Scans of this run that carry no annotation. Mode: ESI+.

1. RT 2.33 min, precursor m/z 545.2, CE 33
big peaks: m/z 366.2,528.1,330.2
mid-size peaks: m/z 348.1,527.4
small peaks: m/z 492.0,491.4,320.2,510.2,190.1,312.3,509.6

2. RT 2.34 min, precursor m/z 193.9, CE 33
big peaks: m/z 176.7
mid-size peaks: m/z 159.0,162.0
small peaks: m/z 175.1,160.9,135.0,164.8,151.0,166.1,149.0,179.6,133.0,147.1,134.3

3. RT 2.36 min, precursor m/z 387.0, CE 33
big peaks: m/z 351.9
mid-size peaks: m/z 190.1,174.0
small peaks: m/z 369.3,370.1,350.0,322.9,368.2,355.2,285.4,348.0,354.2,225.2,130.1,340.2,163.1,197.4

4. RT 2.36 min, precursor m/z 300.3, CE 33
big peaks: m/z 193.3
mid-size peaks: m/z 216.2
small peaks: m/z 234.2,102.0,123.1,206.2,159.1,234.9,283.2,217.3,202.1,194.1,176.1

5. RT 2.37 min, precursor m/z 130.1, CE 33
big peaks: m/z 130.1
small peaks: m/z 73.9

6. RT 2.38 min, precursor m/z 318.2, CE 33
big peaks: m/z 265.1,204.9,301.1,247.2
mid-size peaks: m/z 229.0,187.0,300.4
small peaks: m/z 180.1,246.6,179.0,120.9,283.0,222.8,282.2

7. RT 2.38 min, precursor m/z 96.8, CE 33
big peaks: m/z 96.9
small peaks: m/z 69.0

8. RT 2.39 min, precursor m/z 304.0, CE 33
big peaks: m/z 286.8
mid-size peaks: m/z 199.0
small peaks: m/z 285.2,111.0,272.1

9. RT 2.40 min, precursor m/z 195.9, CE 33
big peaks: m/z 163.9
mid-size peaks: m/z 163.2
small peaks: m/z 178.1,181.9,177.2,179.0,181.0,133.1,149.0,166.9

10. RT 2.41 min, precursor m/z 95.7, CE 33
big peaks: m/z 95.8
small peaks: m/z 67.9

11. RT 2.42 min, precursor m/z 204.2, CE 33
big peaks: m/z 186.0
mid-size peaks: m/z 158.0,185.0,187.1
small peaks: m/z 169.0,168.2,174.1

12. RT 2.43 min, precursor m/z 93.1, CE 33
big peaks: m/z 92.8
small peaks: m/z 61.1

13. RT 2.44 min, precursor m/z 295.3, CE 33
big peaks: m/z 223.6
mid-size peaks: m/z 193.1,251.0,250.2
small peaks: m/z 232.6,123.0,193.8,216.1,277.1,159.1,166.0,202.2,102.0,164.5,230.3,251.8,263.0,221.7

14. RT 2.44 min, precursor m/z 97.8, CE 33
big peaks: m/z 98.0
small peaks: m/z 68.8,54.8,78.9

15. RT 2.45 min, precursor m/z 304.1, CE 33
big peaks: m/z 287.1,286.4
mid-size peaks: m/z 199.0
small peaks: m/z 285.4,225.2,111.0,270.9

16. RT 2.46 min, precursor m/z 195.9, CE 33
big peaks: m/z 164.0
mid-size peaks: m/z 163.2
small peaks: m/z 177.1,181.9,178.0,178.9,167.0,181.0

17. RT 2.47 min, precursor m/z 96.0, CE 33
big peaks: m/z 96.0,94.9

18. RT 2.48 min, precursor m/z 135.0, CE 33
big peaks: m/z 89.0
mid-size peaks: m/z 134.9
small peaks: m/z 106.9,117.0,116.0

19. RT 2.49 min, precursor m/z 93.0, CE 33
big peaks: m/z 93.0
small peaks: m/z 61.0,74.8

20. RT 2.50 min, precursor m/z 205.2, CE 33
big peaks: m/z 187.1,186.2
mid-size peaks: m/z 169.9
small peaks: m/z 169.1,188.0,149.1,174.0,172.9,159.0,168.2

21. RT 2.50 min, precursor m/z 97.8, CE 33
big peaks: m/z 97.9
small peaks: m/z 68.8,54.8

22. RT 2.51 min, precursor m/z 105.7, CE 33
big peaks: m/z 105.9
small peaks: m/z 88.0,89.0,86.9,72.9,59.9,77.0

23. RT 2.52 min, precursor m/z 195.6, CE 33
big peaks: m/z 164.0
mid-size peaks: m/z 163.1
small peaks: m/z 177.0,177.9,181.6,179.1,149.2,167.2,88.9,150.1

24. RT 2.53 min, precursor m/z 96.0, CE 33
big peaks: m/z 95.9
small peaks: m/z 66.9

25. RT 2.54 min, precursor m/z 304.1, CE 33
big peaks: m/z 286.8
mid-size peaks: m/z 199.2
small peaks: m/z 268.8,107.1,286.1,285.5,111.1,272.1,198.1,188.2,267.8

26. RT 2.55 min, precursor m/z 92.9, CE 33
big peaks: m/z 92.9
small peaks: m/z 60.9,75.1,91.0,74.0,64.0

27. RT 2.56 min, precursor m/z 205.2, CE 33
big peaks: m/z 187.1,186.2
mid-size peaks: m/z 169.9
small peaks: m/z 169.0,188.0,149.0,174.1,159.1,173.0,172.3

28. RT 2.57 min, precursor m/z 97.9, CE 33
big peaks: m/z 97.8
small peaks: m/z 70.0,54.9

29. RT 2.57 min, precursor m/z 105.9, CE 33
big peaks: m/z 106.0
small peaks: m/z 88.0,73.0,88.9,86.7

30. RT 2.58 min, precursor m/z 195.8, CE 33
big peaks: m/z 163.9
mid-size peaks: m/z 163.1
small peaks: m/z 177.0,181.8,178.1,178.9

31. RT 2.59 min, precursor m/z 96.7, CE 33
big peaks: m/z 96.9
small peaks: m/z 69.0,55.0

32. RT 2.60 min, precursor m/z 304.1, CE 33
big peaks: m/z 286.9
mid-size peaks: m/z 199.0,286.2
small peaks: m/z 285.4,111.0,271.3,272.1

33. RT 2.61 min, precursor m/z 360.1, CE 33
big peaks: m/z 181.0,162.9
mid-size peaks: m/z 325.0
small peaks: m/z 180.2,198.0,197.1,145.0,342.2,342.9

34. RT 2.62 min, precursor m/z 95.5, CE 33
big peaks: m/z 94.9,96.0

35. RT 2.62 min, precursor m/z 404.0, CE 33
big peaks: m/z 225.1
mid-size peaks: m/z 207.1
small peaks: m/z 180.1,386.1,386.8,175.0

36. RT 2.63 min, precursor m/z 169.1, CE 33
big peaks: m/z 151.1
small peaks: m/z 150.2

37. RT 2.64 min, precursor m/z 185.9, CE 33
big peaks: m/z 169.1,109.9
mid-size peaks: m/z 167.1
small peaks: m/z 168.1,111.1,156.9,139.1

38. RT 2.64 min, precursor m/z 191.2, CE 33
big peaks: m/z 173.0
mid-size peaks: m/z 172.3,174.0,161.0,148.1
small peaks: m/z 119.0,146.8,130.1,135.2,156.1,162.1,117.9,155.1,160.2,145.3,175.0,164.3,133.2

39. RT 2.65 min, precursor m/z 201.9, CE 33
big peaks: m/z 185.0
mid-size peaks: m/z 184.1,182.9
small peaks: m/z 155.9,155.0,167.1,158.8,174.1,102.0,173.1,144.9,166.4,169.1,170.1,141.0,128.8,84.0,202.2

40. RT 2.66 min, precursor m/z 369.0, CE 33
big peaks: m/z 185.0
small peaks: m/z 109.9,167.0

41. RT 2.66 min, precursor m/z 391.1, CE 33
big peaks: m/z 207.0
small peaks: m/z 206.3

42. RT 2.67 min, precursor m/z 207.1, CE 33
big peaks: m/z 189.1,188.1
mid-size peaks: m/z 174.1,190.1,170.9,179.2
small peaks: m/z 175.0,192.8,149.1,149.9,161.1,98.1,191.8,163.1,165.2,133.5,162.0,178.1

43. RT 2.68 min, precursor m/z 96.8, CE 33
big peaks: m/z 96.9,95.9

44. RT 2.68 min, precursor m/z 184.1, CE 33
big peaks: m/z 110.0
mid-size peaks: m/z 167.0,108.9,166.0
small peaks: m/z 157.1,139.0,156.2,107.9,164.9

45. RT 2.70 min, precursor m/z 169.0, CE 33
big peaks: m/z 151.1
mid-size peaks: m/z 150.1
small peaks: m/z 141.1,152.1

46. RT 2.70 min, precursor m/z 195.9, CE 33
big peaks: m/z 163.8
mid-size peaks: m/z 163.1
small peaks: m/z 178.1,177.1,181.7,179.1,138.0,134.1,149.2

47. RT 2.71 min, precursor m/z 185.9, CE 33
big peaks: m/z 109.9,167.0
mid-size peaks: m/z 167.9,169.1
small peaks: m/z 153.9,110.8,157.1,139.0,153.2,156.5,171.9,151.1,149.1

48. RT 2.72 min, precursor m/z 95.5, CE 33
big peaks: m/z 94.9,95.8

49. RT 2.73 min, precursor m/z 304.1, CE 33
big peaks: m/z 286.9
mid-size peaks: m/z 199.0,286.2
small peaks: m/z 271.2,111.1,284.9

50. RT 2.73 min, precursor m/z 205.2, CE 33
big peaks: m/z 187.1,186.0
mid-size peaks: m/z 170.1
small peaks: m/z 169.1,188.0,149.2,174.1,173.1,172.0,159.0,176.2

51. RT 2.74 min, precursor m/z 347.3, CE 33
big peaks: m/z 329.3
mid-size peaks: m/z 330.2,311.4,328.2
small peaks: m/z 312.4,227.2,301.1,304.7,310.2

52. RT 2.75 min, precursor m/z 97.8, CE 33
big peaks: m/z 97.8
small peaks: m/z 68.9,54.9,69.9

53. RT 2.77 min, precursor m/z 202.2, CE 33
big peaks: m/z 156.0
mid-size peaks: m/z 155.1
small peaks: m/z 184.9,154.1,157.0,184.1

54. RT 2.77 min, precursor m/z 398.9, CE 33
big peaks: m/z 200.1
mid-size peaks: m/z 154.0
small peaks: m/z 183.0

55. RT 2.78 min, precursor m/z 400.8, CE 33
big peaks: m/z 199.9,201.0
mid-size peaks: m/z 202.0,154.0
small peaks: m/z 155.0,156.1,288.3,183.0

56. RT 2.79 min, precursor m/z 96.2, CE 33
big peaks: m/z 96.0,94.9

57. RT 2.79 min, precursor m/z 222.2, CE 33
big peaks: m/z 205.1,159.1,204.1,203.1,175.0,160.9,207.0
mid-size peaks: m/z 177.0,178.1,189.5,206.3,193.0,187.1,137.0,185.7,179.2,166.1,171.0

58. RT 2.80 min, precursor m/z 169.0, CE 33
big peaks: m/z 151.0,152.0,150.2
mid-size peaks: m/z 141.1
small peaks: m/z 137.0,140.1,123.1

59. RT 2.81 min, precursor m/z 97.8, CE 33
big peaks: m/z 98.0
small peaks: m/z 69.0,55.0

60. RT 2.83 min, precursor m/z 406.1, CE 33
big peaks: m/z 374.3,175.2
mid-size peaks: m/z 244.1,353.2,227.1,375.2,259.3
small peaks: m/z 318.1,387.3,388.2,173.1,389.1,209.1,245.0,133.0,193.3,380.9,198.0

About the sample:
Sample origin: Nicotiana tabacum
Sample: material: leaf; strain: White Burley; method: LC-MS positive ion mode, Thermo LTQ
Dataset: M-CMV infected Nicotiana tabacum
